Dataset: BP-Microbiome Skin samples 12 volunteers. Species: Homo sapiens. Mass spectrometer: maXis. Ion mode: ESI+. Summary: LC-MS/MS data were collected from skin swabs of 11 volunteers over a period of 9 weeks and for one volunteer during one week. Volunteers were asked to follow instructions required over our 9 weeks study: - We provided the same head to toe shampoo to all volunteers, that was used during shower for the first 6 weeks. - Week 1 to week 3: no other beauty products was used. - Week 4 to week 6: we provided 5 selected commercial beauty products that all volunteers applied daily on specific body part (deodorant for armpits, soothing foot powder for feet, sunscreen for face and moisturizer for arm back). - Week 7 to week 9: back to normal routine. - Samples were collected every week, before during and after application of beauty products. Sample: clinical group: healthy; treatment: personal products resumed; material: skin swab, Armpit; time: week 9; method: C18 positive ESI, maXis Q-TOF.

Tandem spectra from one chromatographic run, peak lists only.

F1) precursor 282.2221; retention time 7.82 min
#Mass intensity
282.2217 999
98.9865 153
210.1264 145
211.1413 114
243.7985 107
214.8792 93
93.0460 91
168.0825 81
128.0223 14

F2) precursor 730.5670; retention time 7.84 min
#Mass intensity
730.5657 999
90.0636 264
714.5350 264
133.0887 229
395.2737 229
117.0949 217
178.1133 217
713.5662 217
388.8970 204
301.2177 189
85.1024 179
177.1129 179
690.3127 170
184.0743 151
714.6007 151
255.9874 148
301.9956 148
585.2369 145

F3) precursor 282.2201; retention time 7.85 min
#Mass intensity
282.2209 999
226.1670 280
117.0682 264
267.1559 247
242.1347 217
219.1549 179
170.0962 174

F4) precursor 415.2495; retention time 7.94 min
#Mass intensity
148.9880 999
415.2486 403
149.9913 187
166.9983 180
413.2833 152
326.2920 139
145.0140 112
177.0917 110
185.8832 110
305.1024 103
391.2213 103
398.3031 99
168.0079 92
275.1660 81
390.2193 73
113.0637 70
138.9082 68
413.3277 62

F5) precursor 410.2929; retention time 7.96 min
#Mass intensity
267.2712 999
267.3053 719
410.2981 626
144.0388 517
94.0709 423
283.7996 423
230.1394 406
363.8743 390
309.1329 381
316.9975 381
267.1688 372
268.2704 372
352.9045 372
362.2986 372
221.1753 364
391.3547 356
286.2529 322
313.1795 322

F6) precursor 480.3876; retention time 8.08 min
#Mass intensity
133.0873 999
480.3895 736
239.1617 658
285.2794 562
463.3929 443
463.4877 443
249.1884 419
244.1773 359
301.8089 353
169.0865 347
385.0059 347
128.1483 329
109.1039 317
436.3648 317
435.3698 305
242.9209 293
267.1510 287
313.3026 281

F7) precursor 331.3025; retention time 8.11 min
#Mass intensity
149.0635 999
331.2995 934
200.9673 634
267.2793 495
287.2324 455
206.8774 422
120.9827 366
162.9015 357
194.9373 349
259.8887 309
117.0746 260
286.9124 252

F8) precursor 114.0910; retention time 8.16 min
#Mass intensity
114.0921 999

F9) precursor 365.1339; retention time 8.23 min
#Mass intensity
158.9635 999
125.1351 726
89.0647 694
365.1385 636
109.0998 528
159.9667 503
363.2913 503
101.0602 438
163.1504 405
145.0906 380
233.1743 339
193.1901 322
359.2253 272
337.8912 223
184.8898 215
266.9903 215
347.3217 198
162.9879 50

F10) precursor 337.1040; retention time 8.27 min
#Mass intensity
218.9665 999
258.2409 718
140.0656 687
208.9240 687
319.2916 672
270.9742 609
318.8690 593
335.2651 515
111.0812 453
297.9020 406
321.3124 375

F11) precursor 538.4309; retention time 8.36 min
#Mass intensity
538.4312 999
285.2146 246
522.4509 239
449.4049 232
140.0727 219
81.0691 192
134.0845 188
202.8996 188
216.9298 182
313.2780 182
214.0117 175
380.7894 172
216.1224 168
125.0327 165
521.4608 165
284.1849 158
493.3894 158
194.0170 155

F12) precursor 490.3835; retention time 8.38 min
#Mass intensity
173.1528 999
115.1118 923
175.1297 581
191.1672 436
253.8988 424
423.2985 424
117.0897 412
482.8639 401
97.1145 378
268.9361 372
284.6978 366
449.3922 354
231.1866 349
403.2176 349
274.1742 343
243.1763 337
275.2780 331
116.9391 325

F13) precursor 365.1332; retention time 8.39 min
#Mass intensity
365.1297 999
158.9700 953
150.9968 615
319.2881 392
347.0103 353
184.8884 338
298.8669 330
171.1140 323
226.9509 323
352.2065 323
250.8985 315
320.8529 307
312.8489 230
179.0892 138
348.2037 46

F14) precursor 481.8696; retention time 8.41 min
#Mass intensity
173.1536 999
423.3009 582
120.0661 559
122.0697 527
185.1385 527
133.0851 472
249.1980 464
233.1773 448
282.2112 433
113.1334 401
82.9431 393
310.8375 393
241.1983 385
347.2845 385
472.9382 385
169.1176 362
206.9090 346
278.8417 346

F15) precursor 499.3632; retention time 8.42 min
#Mass intensity
206.1719 999
119.0836 882
178.1170 866
158.9600 849
223.8858 849
242.8497 832
226.9540 766
294.9382 766
200.8575 732
452.8716 732
284.2788 716
187.8206 682
428.7704 666
186.8846 616
184.0744 600
451.2781 600
273.8353 583
216.9006 550

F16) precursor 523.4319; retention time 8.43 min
#Mass intensity
523.4302 999
381.3229 288
173.1563 266
184.8871 255
507.4747 244
242.8498 211
307.1510 197
185.8913 179
103.0745 175
320.8602 175
383.3152 171
508.3976 171
169.0711 164
224.8834 164
268.9363 160
285.2786 160
455.2014 160
112.9369 157

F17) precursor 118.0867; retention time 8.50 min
#Mass intensity
118.0862 999
118.2563 129

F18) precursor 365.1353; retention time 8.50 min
#Mass intensity
365.1407 999
175.1394 256
322.1860 256
165.0219 223
347.8699 215
313.1760 206
85.1060 202
363.1618 190
182.9782 178
279.0608 165
289.3048 161
294.0997 157
363.2755 153
119.0814 140
200.8997 140
348.3150 136
311.1213 124
363.1921 83

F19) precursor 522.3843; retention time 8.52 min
#Mass intensity
173.1540 999
231.1959 887
115.1109 842
214.1544 474
185.1353 416
307.2452 344
116.1166 333
330.7305 314
117.0924 312
174.1562 298
101.0933 293
81.0291 288
175.1304 248
177.1524 248
272.1994 240
381.3207 210
382.3344 200
405.3278 195

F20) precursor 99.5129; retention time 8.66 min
#Mass intensity
82.9359 999
99.5113 918

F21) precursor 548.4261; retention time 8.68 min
#Mass intensity
173.1543 999
115.1115 383
214.1557 238
406.3295 230
185.1332 219
117.0926 208
269.7212 200
291.2171 195
548.4252 166
175.1274 149
241.1970 145
101.0602 136
101.0953 136
232.1876 134
237.2598 132
414.7679 130
243.1814 127
429.2688 127

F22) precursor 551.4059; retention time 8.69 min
#Mass intensity
115.1148 999
173.1555 845
231.1963 388
542.4084 388
542.8943 374
272.1976 368
185.1323 361
365.2817 348
307.2382 284
173.1197 267
262.0824 264
115.9653 257
272.7044 254
240.1006 244
252.1880 241
394.8037 241
545.3616 241
243.1706 237

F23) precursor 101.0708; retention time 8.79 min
#Mass intensity
101.0716 999
79.6169 65

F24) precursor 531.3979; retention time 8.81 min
#Mass intensity
90.9771 999
364.9026 764
284.8084 730
180.0882 591
466.8533 556
163.1147 547
226.9508 513
122.1070 478
206.9174 478
528.3881 460
350.8349 452
335.2250 434
135.1061 426
175.1288 426
174.1516 417
425.7376 408
233.1695 391
173.1483 382

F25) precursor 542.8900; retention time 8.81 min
#Mass intensity
115.1102 999
214.1558 806
101.0940 650
218.9193 590
173.1525 559
540.4032 541
90.0655 518
117.0867 470
175.1346 470
325.3049 463
450.7332 427
116.1194 421
127.1533 409
388.2619 391
185.1357 385
241.2043 379
307.2499 379
173.1797 373

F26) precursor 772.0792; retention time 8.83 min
#Mass intensity
173.1547 999
231.1960 920
269.7148 702
429.2764 678
115.1127 612
293.2299 490
270.7221 484
124.0809 430
395.3010 430
463.3805 430
722.6949 418
199.0975 406
232.1885 406
241.1963 406
235.1726 400
291.2114 400
656.4846 388
759.0478 381

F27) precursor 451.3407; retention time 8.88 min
#Mass intensity
451.3386 999
250.2536 215
302.8274 206
449.1860 193
284.8173 186
320.8567 177
242.8498 173
161.1127 167
279.2071 167
407.3438 164
205.0261 154
158.9626 138
80.9439 125
163.0336 125
184.8925 116
400.1938 112
449.2618 112
292.2066 109

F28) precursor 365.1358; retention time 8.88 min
#Mass intensity
90.9810 999
365.1315 675
252.8779 555
99.1151 538
319.2811 521
230.8851 504
197.2312 495
216.9240 470
301.8299 452
238.9160 418
151.0995 384
137.0518 324
184.8907 324
202.8997 324
319.2208 324
228.8236 307
363.3060 307
226.9510 299

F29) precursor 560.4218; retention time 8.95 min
#Mass intensity
117.0914 999
477.3685 577
557.4489 468
177.1499 455
175.1328 391
159.9666 359
115.1105 346
404.8600 346
513.0742 346
173.1535 340
418.0900 340
349.2618 327
155.1063 320
479.4102 320
174.1543 314
400.7625 314
101.0961 307
158.9675 307

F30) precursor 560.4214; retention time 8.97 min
#Mass intensity
173.1536 999
233.1757 928
117.0949 856
558.4092 571
350.2582 562
193.1541 544
120.9849 535
447.8177 518
383.3307 473
101.0961 464
255.2342 464
304.2557 455
222.9172 428
344.7921 428
523.4376 428
390.9618 419
483.3488 419
305.1475 410

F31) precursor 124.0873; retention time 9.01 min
#Mass intensity
124.0888 999
124.0402 330
123.9689 210
123.0932 132

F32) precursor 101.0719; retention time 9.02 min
#Mass intensity
101.0701 999
94.0729 864

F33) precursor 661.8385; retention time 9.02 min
#Mass intensity
175.1370 999
231.1932 802
286.1960 794
142.1770 700
262.1918 692
272.1960 623
261.2078 615
381.2786 615
269.7226 606
512.8763 606
107.9624 598
659.4747 589
115.1108 580
262.9456 572
311.2163 563
173.1592 555
212.1779 555
379.9639 555

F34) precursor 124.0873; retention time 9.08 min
#Mass intensity
124.0883 999
123.9638 213
123.0913 167
124.0370 155

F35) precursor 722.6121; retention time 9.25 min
#Mass intensity
227.2023 999
722.6199 692
255.2341 323
228.2002 317
216.9259 211
249.2168 159
642.4524 159
555.7301 156
244.1619 150
381.1620 144
186.1271 140
720.2075 140
216.0641 138
284.8153 134
387.2953 134
716.7918 130
256.2355 126
390.2546 126

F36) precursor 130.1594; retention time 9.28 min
#Mass intensity
130.1609 999
111.0216 201
106.0177 186
128.0652 127
126.9675 115
120.8473 14

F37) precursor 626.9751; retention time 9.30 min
#Mass intensity
115.1110 999
175.1317 778
173.1540 700
231.1993 686
117.0906 667
214.1543 502
226.9493 474
344.2182 354
166.1270 341
99.0815 336
484.7439 327
269.7182 318
424.3690 313
133.0851 309
185.1331 304
255.1897 295
135.1057 290
325.7642 285

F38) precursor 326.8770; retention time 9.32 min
#Mass intensity
158.9668 999
90.9772 819
108.9960 507
128.9666 507
175.1132 507
136.0785 484
137.0565 468
311.2162 421
249.1792 414
309.2261 406
117.0919 375
261.8893 343
283.2742 312
325.3339 297
324.9145 211
305.7660 172
307.2695 109

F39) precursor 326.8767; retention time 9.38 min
#Mass intensity
158.9636 999
90.9759 663
222.9142 549
91.9868 524
304.9219 434
210.8855 418
175.0317 410
123.1152 401
263.1519 401
275.2023 393
257.9089 377
209.1224 336
279.9017 336
190.9040 303
267.1560 287
283.2307 287
120.9893 237
325.1869 229

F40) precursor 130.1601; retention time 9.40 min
#Mass intensity
130.1606 999
111.0226 346
116.9693 186
120.0269 186
87.8829 173
111.9903 127

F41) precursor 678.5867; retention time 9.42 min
#Mass intensity
227.1996 999
678.5840 544
255.2330 322
256.2377 144
142.9372 137
228.2047 105
641.4369 95
657.4276 80
462.6536 77
511.2784 70
264.8441 61
269.7126 60
204.1474 59
661.5709 59
295.1088 55
328.2661 55
233.1741 55
253.2119 55

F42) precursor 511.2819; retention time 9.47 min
#Mass intensity
142.9393 999
446.7161 450
242.8992 441
511.2744 303
178.0373 285
342.2203 255
293.2029 246
343.7740 246
266.8473 238
217.0821 234
494.4028 234
383.3189 229
306.9001 225
466.2996 216
204.8837 212
363.1467 208
496.1591 203
168.9212 199

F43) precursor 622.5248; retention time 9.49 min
#Mass intensity
171.1371 999
622.5220 518
620.5870 418
199.1986 313
115.0870 304
158.9599 291
172.1453 268
396.3651 268
585.5396 268
452.0932 259
252.9651 254
253.8765 241
384.8772 241
173.1561 236
309.1328 236
189.1168 232
226.9568 232
227.2025 232

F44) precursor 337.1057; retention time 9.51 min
#Mass intensity
337.1075 999
335.1959 687
292.9680 599
107.9669 471
97.0636 464
184.8842 368
319.2844 352
90.9809 288
252.8703 240
191.9072 208
169.0632 48

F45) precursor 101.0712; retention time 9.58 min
#Mass intensity
101.0729 999
98.0101 220

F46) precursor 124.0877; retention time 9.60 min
#Mass intensity
124.0878 999
105.9543 38

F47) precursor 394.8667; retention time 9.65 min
#Mass intensity
226.9525 999
158.9678 789
375.3511 453
90.9760 427
268.9754 407
377.3214 388
217.0060 374
184.8925 368
179.0787 361
322.2576 361
133.0828 355
350.8873 355
393.3356 329
221.1074 315
350.8426 315
97.0989 309
172.1089 309
349.1839 302

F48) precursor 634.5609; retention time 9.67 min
#Mass intensity
227.1995 999
634.5596 611
255.2286 229
228.2001 168
327.7766 116
512.3811 114
158.9595 109
293.2643 109
546.6387 106
215.1504 104
298.7354 104
117.0888 103
132.9894 103
295.0645 100
161.8175 98
226.9507 98
334.2105 95
632.4446 91

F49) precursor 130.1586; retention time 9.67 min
#Mass intensity
130.1600 999
111.0180 139

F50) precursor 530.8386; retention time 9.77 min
#Mass intensity
226.9511 999
158.9633 613
283.2676 424
191.0272 411
171.1402 335
309.3219 335
345.7896 316
354.8456 310
190.8981 303
86.0938 297
145.1026 297
206.1206 297
376.8239 297
200.9562 285
380.8207 278
228.9530 266
233.1804 266
314.8565 253

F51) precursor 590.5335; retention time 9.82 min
#Mass intensity
227.2011 999
255.2314 916
199.1710 672
256.2338 418
590.5419 341
573.5181 297
325.2405 244
450.3072 217
185.8885 207
352.8961 204
90.9866 197
257.2461 197
377.2753 197
190.9007 194
158.9650 187
587.4487 187
354.8866 180
252.8662 170

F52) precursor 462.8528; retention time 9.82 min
#Mass intensity
158.9606 999
226.9543 759
90.9746 586
226.8222 445
190.9144 403
89.0601 340
294.9402 340
120.9893 314
389.2380 309
100.9982 293
229.2567 272
307.2624 272
115.1063 261
415.7803 261
308.8918 251
418.8788 241
242.8497 230
184.8870 220

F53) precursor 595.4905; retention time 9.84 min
#Mass intensity
595.4916 999
226.9539 129
243.1719 67
430.9132 67
172.1442 58
171.1452 57
181.0445 54
91.9810 54
480.7558 54
213.1895 53
200.9475 52
190.9041 50
229.2025 49
90.9790 48
284.8051 46
158.9568 45
199.1709 45
269.7158 45

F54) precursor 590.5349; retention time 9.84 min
#Mass intensity
227.2004 999
255.2318 593
590.5320 590
216.9229 338
199.1745 264
588.5519 236
184.8923 230
171.1426 219
115.1169 204
524.8405 193
252.8798 182
297.8264 182
267.1720 179
324.2302 179
117.0950 176
457.8471 173
344.7882 170
422.7854 167

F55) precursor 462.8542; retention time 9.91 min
#Mass intensity
226.9531 999
158.9646 583
97.0989 317
99.1191 317
184.8870 297
387.1152 291
460.3732 291
184.2065 265
261.1016 250
350.8127 245
256.9647 224
322.2396 213
90.9783 208
224.9518 193
352.8112 172
294.9449 166
421.3562 161
456.4192 146

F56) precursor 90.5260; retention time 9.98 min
#Mass intensity
88.0224 999
79.0191 486
88.9989 138
86.9999 119
89.0155 37
79.0609 28

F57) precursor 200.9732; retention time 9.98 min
#Mass intensity
200.9717 999
153.9606 460
155.9727 426
126.9405 360
159.9532 313
184.9870 295
171.9799 291
101.9393 269
137.9708 265
182.9609 261
177.9578 256
161.9747 243
180.0215 243
116.9714 226
141.9590 226
179.9815 226
118.9447 217
150.9773 217

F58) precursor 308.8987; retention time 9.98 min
#Mass intensity
308.9029 999
174.0808 492
288.8721 469
97.1008 462
284.8822 439
291.9311 431
291.8870 416
157.9015 409
173.1378 401
268.9491 401
286.9192 401
266.9071 394
285.8729 386
174.8974 356
283.8933 348
284.9297 348
265.9128 340
230.8668 333

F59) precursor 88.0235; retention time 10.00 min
#Mass intensity
79.0173 999
88.0231 657
